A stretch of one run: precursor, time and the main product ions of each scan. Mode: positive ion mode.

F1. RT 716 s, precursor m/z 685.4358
-----
685.4352: 100.0
-----

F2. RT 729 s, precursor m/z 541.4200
-----
287.1966: 100.0
541.4211: 61.4
283.2813: 40.9
282.2795: 35.0
288.2001: 22.1
299.1943: 12.0
251.1220: 5.5
539.3156: 5.0
281.2996: 4.9
253.1054: 4.6
193.0829: 4.4
209.0779: 4.0
539.2688: 3.9
123.0428: 3.8
279.1571: 3.8
284.2834: 3.7
195.1004: 3.7
279.1166: 3.6
-----

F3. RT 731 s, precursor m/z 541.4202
-----
287.1960: 100.0
541.4190: 80.0
288.1979: 27.5
282.2804: 26.4
283.2812: 23.4
299.1958: 15.0
123.0391: 8.2
539.3485: 8.0
223.0907: 7.7
251.1251: 7.3
300.3098: 7.3
279.1568: 7.0
287.1610: 6.6
235.1330: 6.4
237.1102: 6.1
539.3107: 5.9
293.1361: 5.6
195.1003: 5.5
-----

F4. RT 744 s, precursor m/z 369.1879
-----
237.1076: 100.0
309.1701: 89.9
367.2437: 70.8
367.2065: 66.5
123.0419: 56.4
209.0804: 41.6
223.0948: 38.7
369.1878: 38.7
-----

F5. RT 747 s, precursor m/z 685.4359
-----
685.4360: 100.0
317.1749: 15.5
683.4382: 14.3
181.0824: 6.8
237.1115: 6.1
121.0606: 6.0
318.1728: 5.9
159.0387: 5.7
683.3276: 5.7
311.1472: 5.0
345.1979: 5.0
385.1799: 4.9
361.2345: 4.7
137.0549: 4.7
329.1580: 4.6
123.0435: 4.5
179.1056: 4.4
682.5086: 4.4
-----

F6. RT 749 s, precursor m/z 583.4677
-----
583.4663: 100.0
327.2258: 45.0
581.3577: 22.2
301.2126: 21.6
223.0929: 19.1
581.2748: 16.3
328.2342: 11.2
169.0453: 7.1
123.0416: 6.2
341.1723: 5.8
580.5933: 5.5
137.0592: 5.5
233.0353: 5.4
138.0291: 5.3
182.0892: 5.3
323.1427: 5.2
279.1737: 5.1
580.6641: 5.1
-----

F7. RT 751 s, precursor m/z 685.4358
-----
685.4390: 100.0
317.1732: 21.0
683.4388: 11.5
318.1771: 10.1
181.0829: 8.8
323.1471: 8.0
235.1313: 7.8
295.1528: 7.6
277.1376: 7.2
123.0422: 6.6
177.0873: 6.6
207.1009: 6.3
251.0909: 6.3
683.5053: 5.9
683.5707: 5.9
237.1062: 5.9
381.1866: 5.7
255.1240: 5.3
-----

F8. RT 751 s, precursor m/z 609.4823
-----
327.2273: 100.0
609.4843: 41.7
328.2320: 19.4
607.3750: 5.3
123.0414: 5.1
137.0566: 5.0
251.1263: 4.0
193.0841: 3.9
606.4255: 3.6
283.2637: 3.5
211.0925: 3.1
177.0885: 3.0
162.9949: 2.9
164.0777: 2.6
607.5253: 2.6
249.1089: 2.6
279.1183: 2.5
337.1638: 2.5
-----

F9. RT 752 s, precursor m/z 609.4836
-----
327.2276: 100.0
609.4855: 42.1
328.2318: 28.4
283.2584: 7.0
123.0415: 7.0
181.0824: 4.9
606.6931: 4.9
163.0715: 4.5
607.2995: 4.3
329.2324: 4.2
607.4069: 3.9
223.1001: 3.8
279.1579: 3.7
209.0792: 3.7
237.1149: 3.4
219.0988: 3.3
255.1243: 3.2
555.4265: 3.2
-----

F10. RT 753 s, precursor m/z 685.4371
-----
685.4371: 100.0
317.1731: 12.4
158.9653: 8.4
318.1798: 8.1
683.5472: 6.9
375.2492: 6.5
253.1058: 6.5
123.0427: 6.3
226.9530: 5.1
683.4294: 5.1
177.0903: 4.7
181.0795: 4.6
683.6088: 4.4
371.2069: 4.3
195.1008: 4.1
237.1172: 4.1
-----

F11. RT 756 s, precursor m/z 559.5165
-----
559.5161: 100.0
123.0396: 10.7
557.4402: 5.9
557.3950: 4.4
267.1182: 4.3
211.0948: 4.3
195.0970: 4.2
197.0785: 4.2
311.1434: 4.1
181.0859: 3.7
301.2075: 3.6
556.4547: 3.6
217.1031: 3.5
253.0994: 3.5
291.1533: 3.5
249.1056: 3.3
-----

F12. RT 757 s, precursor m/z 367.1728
-----
181.0840: 100.0
365.1900: 96.3
367.1685: 84.3
123.0412: 79.7
179.1086: 69.4
209.0784: 63.2
237.1093: 62.4
223.0931: 62.0
309.1664: 51.2
137.0610: 50.4
177.0854: 42.6
235.0935: 37.2
309.1320: 36.8
251.1297: 35.1
193.0885: 33.5
295.1488: 32.2
89.0606: 31.4
-----

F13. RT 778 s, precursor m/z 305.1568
-----
305.1568: 100.0
303.1395: 14.1
249.1051: 5.9
115.9652: 4.0
247.0166: 3.7
-----

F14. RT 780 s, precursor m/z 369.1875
-----
123.0416: 100.0
367.2059: 88.9
237.1077: 78.5
221.1158: 54.1
309.1695: 40.4
181.0829: 37.8
211.0940: 37.0
223.0928: 37.0
183.0612: 35.9
137.0588: 35.6
251.1254: 33.3
369.1877: 30.4
367.1608: 28.5
-----

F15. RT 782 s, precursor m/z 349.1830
-----
349.1835: 100.0
347.1675: 15.5
293.1376: 6.3
291.1201: 4.6
261.1824: 4.2
235.0922: 4.0
179.0657: 3.0
347.2568: 3.0
123.0429: 2.9
-----

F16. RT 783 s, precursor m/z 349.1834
-----
349.1828: 100.0
347.1694: 11.2
293.1374: 7.3
209.0765: 5.1
213.0123: 2.9
123.0413: 2.9
205.0795: 2.4
-----

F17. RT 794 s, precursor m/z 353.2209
-----
230.1406: 100.0
148.0861: 56.9
124.0861: 16.2
231.1442: 11.7
254.1471: 10.6
189.1155: 7.1
172.0845: 4.2
116.9703: 3.9
-----

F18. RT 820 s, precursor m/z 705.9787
-----
644.0107: 100.0
705.9826: 29.6
645.0045: 15.0
602.0225: 12.6
603.0355: 6.1
622.0494: 5.4
-----

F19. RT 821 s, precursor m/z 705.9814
-----
644.0081: 100.0
705.9849: 35.4
645.0130: 15.6
622.0283: 10.0
602.0206: 5.3
-----

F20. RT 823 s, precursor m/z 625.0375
-----
622.0286: 100.0
623.0320: 17.4
540.0061: 11.0
477.9898: 4.1
558.0170: 3.7
475.9943: 2.3
393.9709: 2.3
-----

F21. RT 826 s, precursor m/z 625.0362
-----
622.0290: 100.0
623.0318: 17.7
540.0062: 11.4
477.9895: 4.3
558.0165: 3.8
393.9715: 2.4
455.9894: 2.4
475.9934: 2.3
-----

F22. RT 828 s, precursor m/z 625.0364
-----
622.0286: 100.0
623.0319: 17.6
540.0067: 11.7
477.9897: 4.6
558.0175: 3.5
475.9936: 2.5
393.9716: 2.5
455.9880: 2.2
-----

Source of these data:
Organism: Homo sapiens
Mass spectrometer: maXis
Preparation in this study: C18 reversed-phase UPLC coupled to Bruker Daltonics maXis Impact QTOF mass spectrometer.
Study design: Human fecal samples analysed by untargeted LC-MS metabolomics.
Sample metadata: method: C18 reversed-phase UPLC, Bruker maXis Impact QTOF; material: feces
Project: ONR - Human- QTOF
MassIVE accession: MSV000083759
